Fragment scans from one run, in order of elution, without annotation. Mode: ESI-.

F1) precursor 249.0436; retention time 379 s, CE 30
<peaks>
248.901	1,
248.943	1,
248.973	100,
249.004	1
</peaks>

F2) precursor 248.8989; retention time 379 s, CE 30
<peaks>
248.902	1,
248.943	1,
248.973	100,
249.004	1
</peaks>

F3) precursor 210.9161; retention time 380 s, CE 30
<peaks>
112.984	5,
116.929	100,
178.858	2,
210.916	71
</peaks>

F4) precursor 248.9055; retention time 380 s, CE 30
<peaks>
248.901	1,
248.943	1,
248.949	1,
248.974	100,
249.004	1
</peaks>

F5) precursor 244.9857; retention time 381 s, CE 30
<peaks>
99.925	3,
116.927	2,
118.923	74,
180.989	100,
200.858	3,
201.849	4
</peaks>

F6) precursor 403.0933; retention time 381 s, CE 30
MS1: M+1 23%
<peaks>
69.956	10,
100.932	49,
102.113	14,
110.964	10,
115.920	100,
135.976	11,
145.818	11,
158.975	39,
207.116	10,
222.006	10,
224.895	19,
224.906	24,
270.178	11
</peaks>

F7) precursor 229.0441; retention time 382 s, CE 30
<peaks>
68.994	28,
102.928	7,
112.985	100,
182.988	4,
196.916	95
</peaks>

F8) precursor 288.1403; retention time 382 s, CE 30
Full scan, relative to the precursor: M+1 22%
<peaks>
99.925	17,
100.932	13,
115.920	18,
116.928	8,
202.030	16,
224.044	8,
245.085	100,
288.141	9
</peaks>

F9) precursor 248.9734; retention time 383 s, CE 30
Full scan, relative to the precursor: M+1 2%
<peaks>
248.943	1,
248.974	100,
248.997	1,
249.004	1,
249.044	1
</peaks>

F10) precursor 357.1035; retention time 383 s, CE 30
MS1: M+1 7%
<peaks>
68.994	24,
99.901	3,
99.925	8,
112.985	100,
134.903	3,
280.802	3,
285.186	4
</peaks>

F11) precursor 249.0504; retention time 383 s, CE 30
<peaks>
248.943	1,
248.949	1,
248.974	100,
248.997	1,
249.004	1
</peaks>

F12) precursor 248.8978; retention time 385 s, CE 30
<peaks>
248.901	1,
248.943	1,
248.973	100,
249.004	1
</peaks>

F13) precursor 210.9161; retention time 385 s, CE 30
<peaks>
112.985	7,
115.920	2,
116.929	100,
178.858	3,
210.916	63
</peaks>

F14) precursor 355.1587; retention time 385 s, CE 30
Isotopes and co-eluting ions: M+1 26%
<peaks>
54.991	3,
64.087	3,
84.938	5,
99.925	40,
100.932	17,
115.920	20,
116.927	100,
133.121	3,
179.129	3,
220.170	3,
252.988	3,
311.169	9,
325.149	4,
343.158	8,
355.159	78
</peaks>

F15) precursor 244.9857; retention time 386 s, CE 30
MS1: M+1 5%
<peaks>
99.925	4,
112.985	2,
116.928	3,
118.923	65,
180.989	100,
186.862	2,
201.849	5
</peaks>

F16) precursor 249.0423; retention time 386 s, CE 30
<peaks>
248.901	1,
248.943	1,
248.950	1,
248.973	100,
249.004	1
</peaks>

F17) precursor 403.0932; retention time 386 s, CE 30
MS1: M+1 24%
<peaks>
75.967	8,
91.086	8,
94.105	9,
100.933	52,
115.920	100,
124.994	8,
139.019	8,
158.975	63,
222.014	10
</peaks>

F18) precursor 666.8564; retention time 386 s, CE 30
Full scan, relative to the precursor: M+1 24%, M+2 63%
<peaks>
82.094	21,
100.933	88,
112.985	29,
115.920	100,
126.007	19,
129.879	20,
158.975	54,
208.943	22,
246.227	20,
285.224	23,
320.989	21,
460.480	20,
499.327	20,
504.215	22,
569.088	20,
627.503	23,
628.219	22,
630.855	23
</peaks>

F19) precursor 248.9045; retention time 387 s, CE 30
<peaks>
248.944	1,
248.950	1,
248.973	100,
249.004	1
</peaks>

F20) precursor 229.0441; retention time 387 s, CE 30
<peaks>
68.995	28,
102.928	6,
112.985	100,
182.988	4,
196.916	89
</peaks>

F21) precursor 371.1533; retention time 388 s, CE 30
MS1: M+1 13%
<peaks>
99.925	19,
112.985	36,
115.920	48,
183.188	17,
259.810	19,
260.252	16,
339.164	100,
371.154	97
</peaks>

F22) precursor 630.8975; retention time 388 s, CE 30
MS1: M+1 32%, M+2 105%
<peaks>
100.933	55,
112.984	27,
115.920	100,
158.975	55,
267.803	25,
372.745	22,
450.515	27
</peaks>

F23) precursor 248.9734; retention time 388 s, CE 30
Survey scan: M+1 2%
<peaks>
248.943	1,
248.949	1,
248.974	100,
248.997	1,
249.004	1
</peaks>

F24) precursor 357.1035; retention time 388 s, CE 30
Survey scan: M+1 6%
<peaks>
68.994	25,
99.925	15,
100.925	10,
102.124	2,
112.985	100,
115.920	4,
116.920	3,
116.928	5,
117.928	4,
118.926	5,
222.047	11,
222.060	4,
272.891	2,
309.178	3,
346.755	2
</peaks>

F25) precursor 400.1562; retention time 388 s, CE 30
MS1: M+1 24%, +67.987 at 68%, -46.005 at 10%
<peaks>
94.992	19,
99.925	100,
100.933	29,
104.903	21,
115.920	49,
116.928	40,
144.923	23,
147.189	17,
183.775	19,
196.173	19,
215.130	21,
222.042	94,
355.158	59
</peaks>

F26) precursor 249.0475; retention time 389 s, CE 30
<peaks>
248.943	1,
248.949	1,
248.973	100,
249.004	1,
249.044	1
</peaks>

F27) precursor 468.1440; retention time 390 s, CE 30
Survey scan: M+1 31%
<peaks>
78.881	15,
79.106	15,
90.881	16,
118.923	28,
163.061	16,
164.164	17,
192.811	18,
212.910	100,
287.195	19,
335.373	15,
355.158	31
</peaks>

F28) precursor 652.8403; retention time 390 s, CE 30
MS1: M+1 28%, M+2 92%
<peaks>
68.995	25,
100.933	60,
112.985	58,
115.920	100,
156.114	17,
158.974	40,
246.219	23,
294.084	20,
305.994	18,
359.009	17,
412.416	18,
419.803	18,
479.362	21
</peaks>

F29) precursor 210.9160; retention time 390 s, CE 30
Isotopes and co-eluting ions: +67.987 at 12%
<peaks>
112.984	9,
116.929	100,
178.858	4,
210.916	67
</peaks>

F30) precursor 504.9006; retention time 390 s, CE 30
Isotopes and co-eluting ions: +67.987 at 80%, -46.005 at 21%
<peaks>
52.058	20,
87.114	20,
112.985	30,
134.977	27,
211.979	24,
221.220	78,
221.234	100,
243.231	26,
266.897	25,
412.507	27
</peaks>

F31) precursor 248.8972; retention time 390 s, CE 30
<peaks>
248.901	1,
248.943	1,
248.949	1,
248.973	100,
249.004	1
</peaks>

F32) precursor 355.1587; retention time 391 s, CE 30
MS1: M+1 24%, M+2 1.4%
<peaks>
84.938	5,
99.925	34,
100.933	12,
115.920	18,
116.928	100,
117.935	3,
311.169	7,
325.148	3,
343.159	6,
355.159	75
</peaks>

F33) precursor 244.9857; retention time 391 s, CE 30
<peaks>
99.925	3,
118.923	42,
180.989	100,
186.862	2,
201.849	4
</peaks>

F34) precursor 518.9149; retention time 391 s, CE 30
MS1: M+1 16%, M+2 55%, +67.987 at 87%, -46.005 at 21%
<peaks>
63.965	14,
97.048	13,
102.120	17,
152.078	14,
221.134	16,
221.147	100,
221.195	17,
348.087	18,
381.119	17,
411.484	15,
434.385	15,
476.959	18,
498.382	17
</peaks>

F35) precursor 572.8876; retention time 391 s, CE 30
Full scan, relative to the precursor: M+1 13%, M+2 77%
<peaks>
59.054	15,
68.995	44,
76.059	13,
112.985	81,
118.934	14,
220.882	35,
220.897	100,
220.910	14,
260.002	15,
297.951	13,
300.289	14,
312.265	16,
452.002	15
</peaks>

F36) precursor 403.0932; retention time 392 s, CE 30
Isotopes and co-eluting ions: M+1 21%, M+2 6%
<peaks>
75.040	7,
100.932	69,
115.920	100,
149.109	5,
158.975	61,
176.190	6,
209.166	5,
222.010	8,
303.683	6,
367.741	7,
388.125	6
</peaks>

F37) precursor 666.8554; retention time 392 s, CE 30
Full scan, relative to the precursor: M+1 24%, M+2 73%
<peaks>
100.932	69,
112.984	19,
115.920	100,
116.157	9,
158.975	36,
161.111	10,
166.110	11,
251.021	12,
301.289	11,
330.773	12
</peaks>

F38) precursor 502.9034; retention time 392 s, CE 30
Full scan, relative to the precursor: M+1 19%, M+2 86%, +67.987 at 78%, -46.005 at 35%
<peaks>
52.062	15,
98.939	17,
151.048	14,
159.009	16,
221.243	100,
221.256	14,
222.809	16,
230.014	14,
277.084	15,
344.368	19,
428.877	16,
450.355	15
</peaks>

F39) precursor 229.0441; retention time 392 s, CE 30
<peaks>
68.994	27,
102.928	4,
112.984	100,
182.988	3,
196.916	60
</peaks>

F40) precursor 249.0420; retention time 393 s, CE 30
<peaks>
248.942	1,
248.973	100,
248.997	1
</peaks>

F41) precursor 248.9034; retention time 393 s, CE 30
<peaks>
220.990	100
</peaks>

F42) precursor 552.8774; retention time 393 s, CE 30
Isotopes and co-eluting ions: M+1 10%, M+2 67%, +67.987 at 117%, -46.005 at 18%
<peaks>
68.994	23,
104.000	12,
112.984	45,
123.069	13,
176.047	15,
213.932	13,
221.171	100,
264.105	15,
267.318	14,
516.078	16,
543.520	13
</peaks>

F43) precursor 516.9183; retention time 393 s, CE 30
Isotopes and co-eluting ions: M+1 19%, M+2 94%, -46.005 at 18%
<peaks>
60.049	16,
63.920	16,
67.045	15,
70.061	16,
126.018	19,
181.020	14,
202.809	14,
206.059	18,
221.136	18,
221.149	32,
221.163	100,
279.903	17,
403.682	15,
433.731	17,
454.305	15
</peaks>

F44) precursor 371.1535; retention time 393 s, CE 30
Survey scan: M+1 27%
<peaks>
52.935	4,
65.899	4,
68.994	4,
72.026	4,
100.933	13,
112.984	11,
115.920	37,
172.856	4,
180.087	4,
260.945	5,
279.043	5,
339.163	63,
371.153	100
</peaks>

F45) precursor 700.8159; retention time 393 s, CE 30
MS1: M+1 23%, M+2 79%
<peaks>
59.057	18,
100.932	65,
115.920	100,
158.975	56,
217.183	19,
217.965	14,
238.952	18,
361.698	20,
383.742	20,
386.766	17
</peaks>

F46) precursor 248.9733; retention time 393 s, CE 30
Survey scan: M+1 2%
<peaks>
248.943	1,
248.949	1,
248.973	100
</peaks>

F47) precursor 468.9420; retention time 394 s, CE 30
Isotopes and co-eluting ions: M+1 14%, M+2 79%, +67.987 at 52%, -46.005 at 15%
<peaks>
117.046	52,
130.952	56,
155.058	71,
212.911	100,
281.055	60,
317.976	50,
329.404	51,
439.397	70
</peaks>

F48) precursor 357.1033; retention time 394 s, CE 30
<peaks>
68.995	23,
99.925	15,
100.925	7,
112.985	100,
115.920	2,
116.927	7,
117.928	5,
118.926	6,
291.297	2
</peaks>

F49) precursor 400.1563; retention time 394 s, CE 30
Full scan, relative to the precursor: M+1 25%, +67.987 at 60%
<peaks>
62.000	11,
64.958	14,
65.943	15,
67.071	11,
99.925	65,
100.933	49,
115.920	67,
116.927	30,
124.022	13,
130.091	12,
144.922	25,
151.828	12,
186.025	13,
220.746	19,
220.759	100,
355.158	37,
357.683	13
</peaks>

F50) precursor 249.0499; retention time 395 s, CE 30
<peaks>
248.943	1,
248.949	1,
248.973	100,
248.997	1,
249.004	1,
249.048	1
</peaks>

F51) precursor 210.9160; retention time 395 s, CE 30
<peaks>
112.984	8,
115.920	3,
116.929	100,
178.858	3,
210.916	69
</peaks>

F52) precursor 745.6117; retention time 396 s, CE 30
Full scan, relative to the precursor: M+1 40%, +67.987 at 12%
<peaks>
78.069	13,
221.227	100,
252.204	12,
572.608	15,
703.292	13
</peaks>

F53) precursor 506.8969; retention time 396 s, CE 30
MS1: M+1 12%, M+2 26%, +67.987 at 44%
<peaks>
102.988	40,
112.984	44,
123.872	41,
160.954	40,
196.106	46,
224.850	100,
276.030	44,
360.975	44,
375.242	38,
411.435	41
</peaks>

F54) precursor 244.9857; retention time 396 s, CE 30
<peaks>
116.927	3,
118.923	42,
180.989	100,
201.849	4,
224.151	3
</peaks>

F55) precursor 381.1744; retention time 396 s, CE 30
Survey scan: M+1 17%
<peaks>
61.984	8,
99.925	41,
100.933	13,
113.862	7,
115.920	20,
116.928	100,
138.094	7,
198.100	7,
212.911	7,
222.233	11,
222.247	21,
224.087	7,
264.970	20,
300.985	8,
330.982	7,
331.238	7,
375.679	7,
381.175	54
</peaks>

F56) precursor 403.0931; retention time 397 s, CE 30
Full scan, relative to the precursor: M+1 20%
<peaks>
53.942	5,
57.904	5,
58.004	5,
65.995	5,
67.040	6,
85.116	5,
100.933	62,
112.985	7,
115.920	100,
135.099	5,
158.975	53,
176.169	6,
226.216	5,
256.760	5
</peaks>

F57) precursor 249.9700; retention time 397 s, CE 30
<peaks>
103.919	100,
160.990	75
</peaks>

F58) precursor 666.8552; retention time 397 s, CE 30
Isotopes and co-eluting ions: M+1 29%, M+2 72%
<peaks>
53.985	12,
100.933	75,
112.984	26,
115.920	100,
145.963	13,
158.975	36,
193.980	15,
210.878	14,
266.973	15,
340.363	14,
399.926	14
</peaks>

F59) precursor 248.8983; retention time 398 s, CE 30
<peaks>
248.901	1,
248.943	1,
248.950	1,
248.973	100,
249.004	1
</peaks>

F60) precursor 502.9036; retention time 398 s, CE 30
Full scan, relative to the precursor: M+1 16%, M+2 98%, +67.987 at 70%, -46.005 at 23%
<peaks>
66.915	16,
82.887	16,
168.192	16,
221.225	23,
221.239	100,
225.144	19,
278.251	17,
447.922	17
</peaks>

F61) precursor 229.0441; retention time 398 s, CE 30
<peaks>
68.994	27,
102.928	5,
112.984	100,
182.988	2,
196.916	70
</peaks>

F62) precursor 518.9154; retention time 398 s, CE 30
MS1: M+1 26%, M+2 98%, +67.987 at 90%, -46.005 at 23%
<peaks>
65.919	15,
74.919	12,
113.139	13,
221.173	100
</peaks>

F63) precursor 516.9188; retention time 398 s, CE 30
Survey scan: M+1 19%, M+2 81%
<peaks>
115.000	16,
133.085	14,
166.140	15,
202.019	15,
217.913	17,
221.163	100,
221.177	19,
252.175	20,
319.773	16,
365.841	14
</peaks>

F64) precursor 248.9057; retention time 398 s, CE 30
<peaks>
248.943	1,
248.949	1,
248.973	100,
249.004	1,
249.045	1
</peaks>

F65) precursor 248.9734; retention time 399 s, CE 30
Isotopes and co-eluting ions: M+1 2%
<peaks>
248.898	1,
248.943	1,
248.973	100,
248.997	1
</peaks>

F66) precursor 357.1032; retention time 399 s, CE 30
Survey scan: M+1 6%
<peaks>
68.995	21,
99.925	6,
100.925	3,
112.985	100,
116.927	3
</peaks>

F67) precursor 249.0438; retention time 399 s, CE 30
<peaks>
248.901	1,
248.943	1,
248.974	100,
249.004	1
</peaks>

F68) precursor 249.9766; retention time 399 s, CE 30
<peaks>
103.919	1,
249.977	100
</peaks>

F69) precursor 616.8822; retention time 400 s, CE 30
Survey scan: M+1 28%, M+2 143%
<peaks>
65.933	19,
68.994	22,
100.932	79,
102.112	19,
112.984	40,
115.920	95,
158.975	34,
197.177	20,
222.085	100,
322.116	24,
336.138	21,
427.009	24,
470.070	18
</peaks>

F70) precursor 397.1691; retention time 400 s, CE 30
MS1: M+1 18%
<peaks>
58.041	10,
66.006	13,
66.016	16,
100.933	16,
110.891	14,
115.920	36,
130.859	12,
146.922	18,
152.891	12,
182.886	12,
220.920	96,
247.125	12,
302.904	34,
365.179	65,
397.169	100
</peaks>

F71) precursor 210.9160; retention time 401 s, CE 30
<peaks>
68.995	2,
112.985	8,
115.920	3,
116.929	100,
178.857	3,
210.916	64
</peaks>

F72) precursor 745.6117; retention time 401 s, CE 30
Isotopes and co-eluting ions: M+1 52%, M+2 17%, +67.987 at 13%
<peaks>
62.018	12,
66.040	12,
66.047	13,
66.951	11,
101.977	14,
144.132	14,
221.231	100
</peaks>

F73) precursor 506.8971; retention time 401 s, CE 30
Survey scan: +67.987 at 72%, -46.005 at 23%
<peaks>
103.847	24,
112.984	33,
146.117	18,
205.040	21,
221.168	25,
221.214	100,
221.229	48,
254.161	21,
270.166	21,
342.995	21,
354.154	23,
420.506	20,
445.299	21
</peaks>

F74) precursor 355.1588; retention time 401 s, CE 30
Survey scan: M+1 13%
<peaks>
65.903	3,
88.039	5,
99.925	38,
100.932	11,
112.984	3,
115.920	21,
116.927	100,
175.197	3,
234.134	2,
293.156	2,
311.169	7,
312.994	3,
343.158	6,
355.159	72
</peaks>

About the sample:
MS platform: Thermo Q Exactive HF-X Orbitrap
Study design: Lipidomics of plasma lipoprotein fractions separated by size exclusion chromatography from transgenic mice carrying human PNPLA3 I148M or wild-type PNPLA3. The aim is to compare triglyceride abundance across VLDL fractions to assess VLDL secretion differences.
Sample: run type: pooled QC; method: reversed phase C30, polarity switching; sec fraction: QC Pool; sample source: Plasma VLDL Fraction; chromatography: Reversed phase; Thermo Accucore C30 (150 x 2.1 mm, 2.6 µm)
Project: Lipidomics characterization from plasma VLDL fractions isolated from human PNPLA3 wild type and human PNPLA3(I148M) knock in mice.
